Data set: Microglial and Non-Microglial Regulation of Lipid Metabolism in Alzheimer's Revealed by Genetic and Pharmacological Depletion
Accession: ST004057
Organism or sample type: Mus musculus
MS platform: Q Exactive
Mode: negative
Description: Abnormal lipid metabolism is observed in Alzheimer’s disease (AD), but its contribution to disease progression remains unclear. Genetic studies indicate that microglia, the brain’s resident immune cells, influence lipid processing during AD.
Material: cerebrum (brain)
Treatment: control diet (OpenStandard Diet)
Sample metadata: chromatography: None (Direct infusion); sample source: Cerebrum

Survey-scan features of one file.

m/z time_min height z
802.558 1.90 4.0e4 -
833.551 1.90 4.0e4 -
672.953 1.90 3.9e4 -
566.959 1.90 3.8e4 -
781.532 1.90 3.8e4 -
689.393 1.90 3.6e4 -
850.521 1.90 3.5e4 -
973.548 1.90 3.5e4 -
727.545 1.90 3.5e4 -
821.543 1.90 3.5e4 -
791.940 1.90 3.4e4 -
801.937 1.90 3.3e4 -
633.331 1.90 3.3e4 -
812.443 1.90 3.2e4 -
599.955 1.90 3.2e4 -
758.495 1.90 3.1e4 -
830.944 1.90 3.1e4 -
712.986 1.90 3.1e4 -
652.449 1.90 3.0e4 -
975.779 1.90 3.0e4 -
772.396 1.90 3.0e4 -
733.937 1.90 3.0e4 -
830.532 1.90 3.0e4 -
684.540 1.90 2.9e4 -
800.542 1.90 2.9e4 -
729.455 1.90 2.9e4 -
581.512 1.90 2.8e4 -
841.931 1.90 2.8e4 -
733.413 1.90 2.8e4 -
851.429 1.90 2.7e4 -
844.944 1.90 2.7e4 -
679.358 1.90 2.6e4 -
796.985 1.90 2.6e4 -
822.944 1.90 2.5e4 -
943.425 1.90 2.5e4 -
568.450 1.90 2.4e4 -
861.231 1.90 2.4e4 -
644.957 1.90 2.3e4 -
785.438 1.91 3.2e4 -
732.943 1.91 2.1e4 -
660.446 1.92 6.2e4 -
678.402 1.92 4.3e4 -
726.438 1.92 3.9e4 -
581.964 1.92 3.6e4 -
708.934 1.92 3.5e4 -
721.335 1.92 3.5e4 -
862.553 1.92 3.4e4 -
567.957 1.92 3.3e4 -
557.308 1.92 3.3e4 -
944.541 1.92 3.1e4 -
580.270 1.92 2.9e4 -
718.464 1.92 2.9e4 -
607.951 1.92 2.7e4 3
765.940 1.92 2.7e4 -
626.444 1.92 2.4e4 -
880.510 1.92 2.1e4 -
633.949 1.92 2.0e4 -
950.920 1.93 7.2e4 -
975.919 1.93 7.1e4 -
916.849 1.93 6.8e4 -
858.924 1.93 6.6e4 -
756.934 1.93 6.5e4 -
663.422 1.93 6.4e4 -
974.784 1.93 6.1e4 -
917.926 1.93 6.1e4 -
743.439 1.93 6.0e4 -
560.453 1.93 5.9e4 -
834.931 1.93 5.9e4 -
801.403 1.93 5.9e4 -
798.535 1.93 5.7e4 -
759.464 1.93 5.6e4 -
883.924 1.93 5.5e4 1
627.450 1.93 5.1e4 -
674.395 1.93 5.0e4 -
807.499 1.93 4.6e4 -
694.954 1.93 4.6e4 -
780.949 1.93 4.6e4 -
703.299 1.93 4.5e4 -
578.068 1.93 4.4e4 -
876.427 1.93 4.4e4 -
843.432 1.93 4.4e4 -
758.931 1.93 4.4e4 -
685.444 1.93 4.3e4 -
677.447 1.93 4.2e4 -
893.428 1.93 4.2e4 -
600.943 1.93 4.0e4 -
834.580 1.93 3.9e4 -
735.441 1.93 3.9e4 -
656.959 1.93 3.8e4 -
751.436 1.93 3.8e4 -
768.955 1.93 3.7e4 -
917.486 1.93 3.7e4 -
586.436 1.93 3.6e4 -
719.465 1.93 3.6e4 -
738.959 1.93 3.5e4 -
788.973 1.93 3.4e4 -
941.918 1.93 3.2e4 -
988.841 1.93 3.1e4 -
758.386 1.93 3.0e4 -
722.950 1.93 2.8e4 -
961.936 1.93 2.8e4 -
742.385 1.93 2.8e4 -
861.942 1.93 2.6e4 -
788.438 1.93 2.6e4 -
818.532 1.93 2.4e4 -
857.932 1.93 2.2e4 -
704.959 1.93 2.0e4 -
922.919 1.93 2.0e4 -
795.441 1.93 1.9e4 -
553.278 1.93 1.8e4 -
901.425 1.94 2.6e4 -
924.931 1.95 1.6e4 -
700.525 1.97 6.5e4 -
744.552 1.97 6.3e4 -
742.537 1.97 6.0e4 -
892.615 1.97 5.6e4 -
787.438 1.97 5.1e4 2
778.573 1.97 4.7e4 -
754.573 1.97 4.6e4 -
749.528 1.97 4.1e4 -
864.983 1.97 3.8e4 -
710.468 1.97 3.6e4 -
838.539 1.97 3.2e4 -
763.000 1.97 3.1e4 -
785.489 1.97 2.5e4 -
711.978 1.97 2.5e4 -
772.947 1.97 2.2e4 -
707.944 1.97 2.0e4 -
880.608 1.97 2.0e4 -
787.852 1.97 2.0e4 -
758.968 1.97 1.9e4 -
796.483 1.97 1.8e4 -
886.939 1.98 1.8e4 -
941.802 2.00 1.4e4 -
822.539 2.02 2.6e4 -
983.843 2.02 1.7e4 -
693.945 2.02 1.6e4 -
722.468 2.03 2.4e4 -
892.643 2.03 2.1e4 -
618.951 2.03 2.1e4 -
715.942 2.03 2.0e4 -
917.486 2.03 2.0e4 -
739.379 2.03 1.9e4 -
789.476 2.03 1.6e4 -
830.589 2.03 1.4e4 -
842.948 2.03 1.2e4 -
752.847 2.04 1.6e4 -
728.511 2.05 2.0e4 -
880.508 2.05 1.8e4 -
732.433 2.05 1.3e4 -
883.924 2.06 4.9e4 -
812.540 2.06 4.7e4 -
801.432 2.06 3.0e4 2
710.970 2.06 2.8e4 -
724.498 2.06 2.8e4 -
643.948 2.06 2.6e4 -
702.445 2.06 2.5e4 -
841.931 2.06 2.2e4 -
732.944 2.06 2.1e4 -
566.959 2.06 2.1e4 -
633.949 2.06 2.0e4 -
911.556 2.06 2.0e4 -
924.934 2.06 1.9e4 -
660.387 2.06 1.8e4 -
727.444 2.06 1.7e4 -
893.931 2.06 1.7e4 -
700.525 2.07 5.1e4 -
794.567 2.07 4.6e4 -
749.529 2.07 4.2e4 -
776.556 2.07 3.7e4 -
765.525 2.07 2.4e4 -
710.431 2.08 2.3e4 -
582.953 2.08 2.0e4 -
700.498 2.08 1.6e4 -
918.945 2.08 1.5e4 -
583.951 2.08 1.4e4 -
679.358 2.09 1.7e4 -
913.528 2.10 1.9e4 -
682.946 2.11 1.8e4 -
658.947 2.12 2.3e4 -
618.329 2.12 2.2e4 -
795.442 2.12 2.1e4 -
557.954 2.12 1.8e4 -
788.940 2.12 1.6e4 -
710.372 2.12 1.3e4 -
602.970 2.12 1.3e4 -
966.918 2.14 2.6e4 -
756.953 2.14 1.9e4 -
560.959 2.14 1.8e4 -
871.947 2.14 1.6e4 -
733.413 2.14 1.5e4 -
886.938 2.14 1.5e4 -
610.449 2.15 5.5e4 -
650.940 2.15 5.1e4 -
600.954 2.15 2.8e4 -
746.970 2.15 1.9e4 -
607.471 2.15 1.3e4 -
620.919 2.15 5.2e4 -
725.993 2.15 5.2e4 2
812.540 2.15 5.2e4 -
